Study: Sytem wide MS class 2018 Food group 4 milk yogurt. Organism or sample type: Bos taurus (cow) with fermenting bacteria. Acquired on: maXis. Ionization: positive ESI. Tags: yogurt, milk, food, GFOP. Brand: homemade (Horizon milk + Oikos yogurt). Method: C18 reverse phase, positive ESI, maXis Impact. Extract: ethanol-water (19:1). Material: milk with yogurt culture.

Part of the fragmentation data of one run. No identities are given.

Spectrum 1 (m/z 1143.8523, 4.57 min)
300.192/100
157.133/32
413.239/28
185.129/27
183.149/26
301.194/23
211.144/21
1143.839/16
203.132/7
298.208/7

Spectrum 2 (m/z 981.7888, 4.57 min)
415.235/100
183.149/50
211.144/48
300.191/48
205.097/43
188.072/29
416.238/28
185.128/16
318.183/16
212.103/15

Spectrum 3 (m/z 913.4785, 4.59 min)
300.192/100
157.135/42
183.149/36
185.129/34
211.145/30
301.194/14
86.098/13
413.242/11
284.126/9
203.139/8

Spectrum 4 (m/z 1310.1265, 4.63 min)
1310.127/100
415.234/52
718.343/37
605.258/20
719.345/15
211.144/12
690.348/12
416.238/11
534.219/9
546.275/8

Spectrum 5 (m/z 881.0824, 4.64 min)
415.234/100
188.071/76
718.341/59
183.149/57
211.146/54
205.097/44
605.258/34
881.081/31
212.103/29
416.236/27

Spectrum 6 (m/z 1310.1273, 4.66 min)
1310.123/100
415.232/84
718.342/49
605.254/35
211.143/27
719.345/22
690.342/21
183.150/21
534.220/18
416.239/16

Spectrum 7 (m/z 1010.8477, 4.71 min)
983.514/100
503.294/48
284.124/38
397.209/37
690.363/36
984.512/35
402.244/33
884.448/31
703.413/27
616.381/24

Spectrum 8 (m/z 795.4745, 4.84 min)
136.075/100
217.135/98
183.150/62
199.107/62
129.102/60
227.104/60
244.165/60
197.128/55
245.128/54
326.168/54

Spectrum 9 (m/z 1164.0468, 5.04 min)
415.234/100
183.150/38
211.144/37
416.235/29
534.220/29
136.077/28
1158.526/27
1159.533/26
950.956/25
120.083/22

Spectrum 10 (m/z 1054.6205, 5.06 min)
1054.622/100
292.129/72
647.341/69
227.175/61
136.076/59
421.172/46
199.180/42
441.307/39
518.297/35
534.257/29

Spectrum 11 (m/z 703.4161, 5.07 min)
136.077/100
227.175/82
199.180/75
292.129/59
231.171/53
86.098/48
647.345/38
181.098/38
421.171/36
258.108/35

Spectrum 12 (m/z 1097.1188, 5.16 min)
136.077/100
415.236/42
159.091/29
120.081/26
183.149/23
428.218/21
188.070/19
226.118/18
211.144/18
416.239/17

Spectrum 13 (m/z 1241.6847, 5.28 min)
1151.694/100
730.952/92
864.953/89
864.451/89
649.321/86
1131.575/85
136.076/80
441.308/80
734.375/71
1131.074/71

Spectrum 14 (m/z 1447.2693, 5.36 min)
731.455/100
730.954/80
1151.697/73
441.305/60
1152.698/55
217.134/51
1094.674/49
231.169/46
226.156/44
233.095/41

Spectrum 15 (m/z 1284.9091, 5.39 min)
1151.696/100
217.134/98
731.453/81
730.954/77
233.095/66
136.076/65
245.129/63
231.170/62
1152.696/60
441.310/58

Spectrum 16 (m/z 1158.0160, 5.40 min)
233.096/100
217.133/98
120.082/76
231.171/73
1151.694/68
136.077/66
730.951/53
197.128/53
226.155/53
169.133/48

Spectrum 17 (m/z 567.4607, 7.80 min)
295.224/100
296.228/23
282.279/12
310.310/6
293.210/5
295.161/5

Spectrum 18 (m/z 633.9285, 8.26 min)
133.086/100
177.113/58
89.061/31
377.216/26
166.090/23
375.195/22

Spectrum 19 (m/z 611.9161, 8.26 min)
133.086/100
89.060/86
177.115/73
144.078/39
377.214/29
333.188/28
289.167/27
117.093/25

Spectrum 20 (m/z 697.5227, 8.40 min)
367.245/100
353.269/41
368.248/12
365.103/8
354.268/6

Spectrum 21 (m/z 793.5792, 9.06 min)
421.292/100
395.276/33
422.297/33
605.539/18
604.542/12
396.282/11
423.294/9
184.073/7
606.547/7

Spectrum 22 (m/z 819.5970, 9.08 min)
421.293/100
422.297/30
184.072/13
633.579/7
423.292/5
185.078/5

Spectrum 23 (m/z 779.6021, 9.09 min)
421.292/100
422.295/31
184.073/20
381.297/12

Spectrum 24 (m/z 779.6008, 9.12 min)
421.293/100
184.075/45
422.296/30
381.293/17
423.293/5

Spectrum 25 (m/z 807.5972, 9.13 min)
421.293/100
409.293/76
422.295/27
410.295/17
207.997/12
184.074/10
423.300/5
411.300/4

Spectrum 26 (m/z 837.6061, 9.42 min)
437.289/100
423.309/34
438.292/30
653.551/9
424.313/9
435.309/8
327.250/6
264.270/5
439.292/5
243.158/5

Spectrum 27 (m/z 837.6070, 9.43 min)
437.288/100
423.308/30
438.292/20
435.307/15
653.550/14
299.227/9
424.313/8
349.237/7
327.254/7
264.270/5

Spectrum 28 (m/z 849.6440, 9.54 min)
449.325/100
423.310/51
450.326/33
424.311/12
451.321/4
365.105/4

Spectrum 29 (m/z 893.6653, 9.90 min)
465.319/100
451.340/32
466.323/28
452.346/6
467.326/6
355.281/4

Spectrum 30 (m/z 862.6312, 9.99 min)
264.268/100
520.512/48
521.511/17
265.271/16
282.280/14
502.498/13
844.618/10
252.270/7
845.613/6
522.513/5
